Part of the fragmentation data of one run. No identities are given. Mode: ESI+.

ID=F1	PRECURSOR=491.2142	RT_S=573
# m/z (Th)	Height
95.0794	14
107.9698	10
153.1656	10
228.0788	8
228.1207	100
228.1922	3
229.1302	12
270.3131	7
284.8958	8
286.0825	71
286.7432	11
287.0767	15
288.0722	30
288.7907	3
313.0993	9
324.0854	8
342.0451	10
349.9613	9
472.4061	6
488.3692	10
489.3554	6
$$$$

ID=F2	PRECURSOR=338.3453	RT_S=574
# m/z (Th)	Height
107.0814	43
167.1440	81
182.1600	88
226.1955	78
239.1137	84
240.2350	99
246.0100	48
260.0570	100
296.0348	68
303.3148	78
304.0222	92
321.2951	17
322.3163	70
336.3250	53
$$$$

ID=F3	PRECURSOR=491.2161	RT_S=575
# m/z (Th)	Height
132.0989	15
169.2019	12
228.1237	100
228.8608	4
229.1304	16
229.1876	4
251.1631	5
260.0411	10
267.2293	8
283.1646	8
286.0811	38
286.1497	10
287.0767	12
288.0472	9
288.0787	9
324.9470	6
469.0238	11
489.3069	14
$$$$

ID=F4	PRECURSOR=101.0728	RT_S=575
# m/z (Th)	Height
101.0761	100
101.4973	5
$$$$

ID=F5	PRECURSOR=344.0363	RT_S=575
# m/z (Th)	Height
101.0727	25
180.0267	33
228.1169	100
229.1181	30
231.2194	5
302.9778	19
342.3068	41
$$$$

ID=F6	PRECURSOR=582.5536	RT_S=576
# m/z (Th)	Height
123.1063	2
125.0746	3
191.0994	2
213.1486	2
226.2465	2
228.1253	4
254.2918	2
264.2722	13
265.2568	8
266.2564	3
270.2767	3
282.2828	25
283.2879	7
286.0847	2
296.2964	2
300.2956	17
301.2918	2
303.2355	2
313.3228	2
318.3018	3
326.2805	2
375.3496	2
379.1583	2
455.3382	2
521.4136	3
537.4579	1
537.5475	2
546.5245	7
546.5664	1
563.5978	2
564.5376	32
565.5434	11
566.5409	4
579.6783	4
580.6656	3
582.5547	100
$$$$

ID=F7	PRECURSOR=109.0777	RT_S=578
# m/z (Th)	Height
98.7073	5
99.5132	4
109.0772	100
$$$$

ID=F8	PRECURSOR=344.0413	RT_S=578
# m/z (Th)	Height
93.0697	12
99.0734	11
158.9636	13
159.1155	11
215.8624	9
228.1211	100
228.2691	7
229.1212	7
264.0318	13
270.1593	11
285.1955	16
342.3157	7
$$$$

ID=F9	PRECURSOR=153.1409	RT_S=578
# m/z (Th)	Height
109.9318	15
153.1402	100
$$$$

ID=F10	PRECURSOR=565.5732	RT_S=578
# m/z (Th)	Height
141.0916	21
144.0812	24
173.1564	20
203.7601	4
228.1211	12
282.2448	17
282.2862	26
283.2662	15
298.3618	19
299.3069	14
300.9774	22
301.1159	20
327.3422	29
359.9911	11
360.0756	13
408.2444	17
418.2883	13
420.8556	21
504.1350	17
504.9536	18
507.2022	15
521.7582	18
540.7454	4
542.8850	14
561.8411	17
563.5369	7
565.5749	100
$$$$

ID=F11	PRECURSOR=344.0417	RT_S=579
# m/z (Th)	Height
202.0714	21
203.1251	22
226.2211	26
227.2775	9
228.1214	100
228.2904	5
268.2533	15
284.2765	20
285.0899	17
299.1526	15
325.2774	5
327.1322	14
342.2604	15
$$$$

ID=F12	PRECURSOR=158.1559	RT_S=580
# m/z (Th)	Height
115.0883	100
142.0578	78
$$$$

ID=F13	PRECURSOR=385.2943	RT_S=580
# m/z (Th)	Height
90.9784	100
221.9568	55
228.1325	28
229.1269	45
241.1087	82
303.1153	74
340.0826	58
349.2934	69
365.1378	51
383.3341	70
$$$$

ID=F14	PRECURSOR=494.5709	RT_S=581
# m/z (Th)	Height
205.0947	4
207.1356	4
228.1247	22
242.2843	5
244.8257	3
249.9702	4
253.0550	1
270.3038	10
271.7668	3
286.0809	5
288.0799	25
289.0699	3
293.9121	1
298.3347	2
318.8171	5
322.0067	3
363.7855	2
395.1198	7
406.2134	5
409.9784	3
418.9545	1
453.4076	4
455.3863	3
494.5659	100
$$$$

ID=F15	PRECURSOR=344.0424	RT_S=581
# m/z (Th)	Height
133.0938	9
163.0880	12
228.1205	100
265.2473	13
287.1431	12
342.2507	8
342.3116	9
$$$$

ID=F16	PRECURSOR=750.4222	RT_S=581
# m/z (Th)	Height
217.1031	13
228.0864	10
264.8907	9
313.0945	7
317.0268	9
369.3703	7
460.9013	8
461.9546	7
471.1000	7
471.1390	10
473.1534	9
492.0674	9
496.3152	13
505.3387	7
520.2948	7
545.1440	9
621.2440	11
655.2969	7
678.3109	7
693.3425	24
694.3130	8
695.3535	19
697.7943	9
709.3775	100
710.3763	61
710.6683	9
711.3793	73
711.5510	7
711.9919	7
712.3727	49
713.3789	9
717.5753	9
719.9770	11
736.3530	7
747.5505	10
748.5067	7
$$$$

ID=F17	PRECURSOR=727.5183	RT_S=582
# m/z (Th)	Height
115.1077	30
157.1261	20
159.1338	20
207.1202	28
228.1151	24
229.1231	20
243.1639	56
256.1248	25
272.1797	34
301.2097	26
330.2354	28
388.2829	27
409.1830	21
429.2583	41
430.2733	24
448.3012	20
485.3320	36
486.3468	20
521.3472	30
524.3450	22
525.3645	23
611.5358	25
678.4902	27
689.9710	25
725.0259	63
725.5242	100
$$$$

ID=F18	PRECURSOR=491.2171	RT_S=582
# m/z (Th)	Height
125.0826	8
141.1661	3
177.0604	11
205.9109	13
217.1125	12
228.1203	100
229.1194	10
231.8438	5
257.2115	9
270.3131	14
271.2141	6
286.0838	79
287.0741	22
287.0987	10
288.0534	17
288.0880	29
329.1431	13
331.2230	15
363.1282	9
372.0687	9
418.3077	9
471.8026	10
488.3033	10
489.0126	9
489.2056	5
$$$$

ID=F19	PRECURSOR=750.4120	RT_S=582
# m/z (Th)	Height
228.1113	4
229.1233	3
255.0238	3
272.0823	4
276.1355	4
299.0241	5
314.0181	3
329.0963	3
331.1483	6
332.1636	4
387.1984	3
388.2158	4
401.9763	3
508.2011	4
573.2565	5
655.3051	4
679.3242	4
693.3531	16
694.3475	7
695.3494	4
709.3768	100
710.3757	26
711.3779	36
712.3776	12
712.4319	4
734.4174	3
750.4046	23
$$$$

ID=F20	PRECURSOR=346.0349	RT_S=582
# m/z (Th)	Height
140.0737	14
169.0442	8
224.0121	9
228.1204	100
228.1665	16
228.8917	3
229.1253	13
260.8076	10
286.2787	6
316.0696	3
$$$$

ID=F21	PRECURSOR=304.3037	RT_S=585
# m/z (Th)	Height
92.0723	35
134.9755	13
206.1349	15
210.0936	25
219.0888	12
257.1022	26
265.0744	19
269.0481	12
304.3009	100
$$$$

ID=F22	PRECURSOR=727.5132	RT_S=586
# m/z (Th)	Height
115.1098	4
157.1266	4
198.8702	3
205.1241	3
209.0068	2
228.0878	3
228.1152	3
271.0960	3
296.2432	2
331.1388	3
371.1682	2
427.2940	3
429.2795	2
443.3032	4
467.1755	2
544.4566	3
560.3942	3
564.3798	3
610.3478	4
624.9890	3
683.9578	3
685.4485	4
706.1345	5
723.7293	3
724.4812	2
725.0342	6
725.0709	4
725.2352	2
725.5286	17
727.5037	100
$$$$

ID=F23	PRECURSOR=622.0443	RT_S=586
# m/z (Th)	Height
170.9393	21
189.0648	34
194.9854	20
228.1176	100
243.9463	32
245.9425	27
308.1167	5
315.9926	22
322.0185	16
343.9908	31
355.2278	18
359.9441	11
373.9633	28
380.9995	11
393.9662	18
414.3203	7
428.7952	23
431.4623	18
433.9756	21
445.2574	13
469.6732	24
477.9921	16
541.0205	19
558.0178	40
561.2607	20
619.3719	21
620.3392	26
$$$$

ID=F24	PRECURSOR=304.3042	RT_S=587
# m/z (Th)	Height
189.0286	15
212.2336	100
246.1017	24
261.0968	30
$$$$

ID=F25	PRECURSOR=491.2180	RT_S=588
# m/z (Th)	Height
217.1084	7
228.1212	100
229.1254	16
269.1426	9
270.3189	6
282.1626	7
285.0896	8
286.0757	32
287.0833	9
287.1115	7
288.0706	18
289.0576	3
448.9770	3
459.3677	7
488.3497	7
$$$$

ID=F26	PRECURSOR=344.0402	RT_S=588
# m/z (Th)	Height
82.9535	20
164.0789	9
228.1211	100
229.0702	5
229.1217	9
240.2302	15
258.1031	4
261.1049	6
286.1662	7
305.1796	10
342.2682	10
$$$$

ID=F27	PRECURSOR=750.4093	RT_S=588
# m/z (Th)	Height
133.0862	10
207.1145	9
228.1231	15
235.0793	9
235.1530	12
244.0975	12
253.0658	8
260.8165	7
300.0242	9
312.9991	13
331.1206	8
332.2077	11
340.3560	8
343.0216	9
343.7669	7
359.1056	8
381.9821	9
386.0312	7
443.1091	8
487.1776	7
488.1783	8
617.2860	7
655.3079	8
677.3292	7
693.3488	17
694.3426	14
695.3290	23
708.0077	7
709.3715	100
710.3837	41
711.3820	81
711.4465	18
712.3877	13
712.4276	10
713.4233	8
714.2749	8
$$$$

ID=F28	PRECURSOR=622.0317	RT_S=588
# m/z (Th)	Height
161.1291	46
182.1500	28
186.9619	66
189.1158	52
191.0281	82
206.1360	69
228.1154	100
228.1383	90
247.9139	67
251.9189	96
288.9274	69
307.9417	91
329.9495	45
331.1132	82
334.9219	69
349.9143	73
358.9906	67
365.1137	63
389.2479	91
391.9676	76
395.9734	34
413.9831	36
433.9809	91
445.4707	56
477.9712	81
513.3887	42
540.0124	40
548.9769	35
558.0167	56
559.5295	75
567.5707	69
579.5748	34
585.8538	56
592.3939	60
619.9080	38
620.4180	70
$$$$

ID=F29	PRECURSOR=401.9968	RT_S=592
# m/z (Th)	Height
84.0071	20
95.0014	5
140.9078	28
184.9565	5
198.8734	9
228.0674	15
228.0950	44
228.1232	100
229.1369	25
259.0568	6
287.1075	29
287.1564	18
399.3436	16
400.3351	21
$$$$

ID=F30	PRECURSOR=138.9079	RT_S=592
# m/z (Th)	Height
80.9486	100
$$$$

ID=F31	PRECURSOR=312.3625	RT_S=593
# m/z (Th)	Height
80.9595	4
196.8736	3
228.1202	8
229.1019	5
235.1251	5
252.9549	2
254.8242	3
264.0987	4
293.2351	4
310.1941	5
310.3113	12
310.3429	11
312.3609	100
$$$$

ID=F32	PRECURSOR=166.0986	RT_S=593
# m/z (Th)	Height
124.1096	40
125.0828	100
148.0837	66
150.0570	55
$$$$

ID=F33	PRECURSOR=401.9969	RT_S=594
# m/z (Th)	Height
226.1281	19
228.0810	14
228.1178	100
229.1293	27
230.0330	10
230.9267	22
256.8185	15
260.8069	9
271.1411	27
284.1141	29
286.0403	26
288.0753	19
293.2410	19
332.1752	5
358.9048	21
360.1182	18
399.3010	16
$$$$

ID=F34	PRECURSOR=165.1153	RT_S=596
# m/z (Th)	Height
124.0978	100
147.0996	42
149.0729	77
$$$$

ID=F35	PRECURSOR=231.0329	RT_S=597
# m/z (Th)	Height
90.9798	5
130.9699	7
148.9760	23
153.8923	4
154.9964	4
158.9729	30
160.9720	12
162.9935	4
171.9940	100
172.0396	6
172.9920	5
173.9929	30
186.0091	3
189.9420	4
204.0136	7
212.9354	4
213.8744	4
217.0353	4
231.0333	25
$$$$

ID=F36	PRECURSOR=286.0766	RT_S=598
# m/z (Th)	Height
118.9621	18
153.9054	20
159.0936	19
170.0773	21
170.8657	16
171.8626	65
172.8616	40
180.8612	18
189.8799	19
190.8593	28
190.8815	30
192.8853	21
195.1261	19
200.8746	30
208.8775	39
212.8603	19
216.8754	20
225.8892	25
226.2118	24
227.2065	26
229.8845	16
234.8756	16
241.9059	19
244.0650	17
244.8772	32
245.8625	51
246.8606	68
257.8847	17
258.8854	23
262.8802	26
263.8853	36
264.8736	43
277.0354	17
281.8918	32
282.8866	100
284.3302	49
$$$$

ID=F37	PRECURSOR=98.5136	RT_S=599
# m/z (Th)	Height
74.9341	10
77.9983	51
78.9947	26
82.9930	45
83.9950	15
87.0017	100
88.0023	41
89.0028	16
89.9455	11
90.0059	29
90.9456	23
92.8640	10
96.0078	34
97.0095	12
$$$$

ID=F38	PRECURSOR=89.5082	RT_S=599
# m/z (Th)	Height
77.9999	19
78.9992	5
79.0224	3
82.9977	7
87.0046	100
88.0044	15
$$$$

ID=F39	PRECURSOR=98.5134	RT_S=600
# m/z (Th)	Height
78.0012	13
80.0155	6
82.9987	7
87.0041	100
88.0016	21
90.0073	14
90.9464	9
91.0125	7
93.0044	8
96.0110	14
97.0053	17
$$$$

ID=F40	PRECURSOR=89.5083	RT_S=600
# m/z (Th)	Height
77.0055	5
78.0003	40
82.9976	20
86.0089	8
87.0054	100
88.0048	15
$$$$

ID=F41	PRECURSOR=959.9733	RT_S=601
# m/z (Th)	Height
148.0529	11
160.9668	7
230.8913	15
231.8849	7
234.1317	4
242.9112	8
246.8573	12
277.8692	8
284.9492	6
295.8748	8
302.8416	13
340.9364	7
351.9594	8
376.6755	10
382.7614	7
396.8802	5
410.8014	10
422.2422	8
448.7594	9
458.8732	5
506.7815	8
538.6564	9
544.7635	7
573.7972	6
576.7049	8
674.6128	7
694.2836	7
744.8599	6
843.6085	8
882.9246	8
893.3386	6
916.9820	9
921.4374	5
921.5090	4
956.8337	8
959.9731	100
$$$$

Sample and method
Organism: Homo sapiens
Instrument: maXis
Study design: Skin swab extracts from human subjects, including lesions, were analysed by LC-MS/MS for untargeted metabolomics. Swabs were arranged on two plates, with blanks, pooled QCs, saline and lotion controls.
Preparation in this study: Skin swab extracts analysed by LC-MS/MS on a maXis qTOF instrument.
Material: skin swab extract
Study: skin swabs
Accession: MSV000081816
